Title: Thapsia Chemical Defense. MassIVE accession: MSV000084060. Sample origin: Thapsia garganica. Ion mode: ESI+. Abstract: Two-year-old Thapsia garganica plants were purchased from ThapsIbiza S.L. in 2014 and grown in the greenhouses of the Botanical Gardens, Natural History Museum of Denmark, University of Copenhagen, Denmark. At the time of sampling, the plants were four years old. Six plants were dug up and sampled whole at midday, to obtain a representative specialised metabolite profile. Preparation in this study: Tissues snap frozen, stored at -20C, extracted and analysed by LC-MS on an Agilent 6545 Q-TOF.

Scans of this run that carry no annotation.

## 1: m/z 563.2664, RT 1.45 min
313.1764,5
357.1667,74
401.1563,16
519.2202,100
519.2789,21
520.2222,6

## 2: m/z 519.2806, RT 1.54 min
73.0633,8
86.0715,3
87.0788,7
209.0438,3
338.1581,21
382.1483,68
383.1540,4
475.2906,4
519.2812,100

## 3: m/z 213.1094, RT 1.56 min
53.0372,3
84.9592,19
109.1000,9
109.1240,1
125.9841,4
129.9785,8
139.1107,6
139.1386,1
143.9949,2
153.0676,11
153.1334,1
167.0829,2
172.9747,4
213.1092,100

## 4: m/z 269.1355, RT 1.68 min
68.9625,65
81.0691,100
81.1022,5
196.0358,29

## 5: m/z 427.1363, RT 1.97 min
57.0681,33
70.0650,100
70.0821,19
70.1033,4
81.0316,52
94.9816,64
95.0151,9
95.0259,7
121.0268,37
171.1182,12
251.1915,13

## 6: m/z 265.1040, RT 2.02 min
94.0773,23
109.0328,62
109.0783,5
136.9325,33
142.9355,29
146.0543,29
173.0956,83
202.9971,36
215.9017,100
215.9584,9
248.9356,41
265.1067,82

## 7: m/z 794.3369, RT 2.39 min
195.1161,11
197.1311,18
241.0853,24
241.1217,28
243.1355,15
251.1068,17
253.1219,23
255.1370,46
267.1343,15
269.1169,100
283.1311,76
285.1466,17
297.1110,18
301.1411,12
329.1378,54
339.1276,11
343.1537,15
357.1294,35

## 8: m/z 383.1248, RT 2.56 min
243.1382,1
246.2004,1
263.0993,1
301.1110,2
320.1500,2
326.1230,1
339.1350,11
341.1375,2
381.0035,1
383.1252,100

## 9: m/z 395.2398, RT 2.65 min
45.0299,95
45.0636,4
89.0588,26
130.9402,45
160.9896,30
179.1016,100
179.1498,4
234.2363,11

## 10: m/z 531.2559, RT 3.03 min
83.0088,4
125.0575,63
157.1016,20
179.0822,38
249.0876,55
341.1723,100
342.1753,4
369.1656,11
429.1856,4
473.2010,6
491.1223,4
531.2554,10

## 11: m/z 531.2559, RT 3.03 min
83.0090,53
125.0572,74
137.1310,11
157.1005,69
179.0816,30
227.1069,5
249.0880,100
250.0863,7
251.1136,4
274.9326,5
277.1029,9
341.1729,10
367.0043,9
369.1644,13
387.1392,5
433.3738,8
510.0074,4

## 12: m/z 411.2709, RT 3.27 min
98.9812,36
99.0038,6
137.0565,21
155.0091,81
187.2234,100
191.1019,92
345.1204,7
345.1396,6
386.7560,4
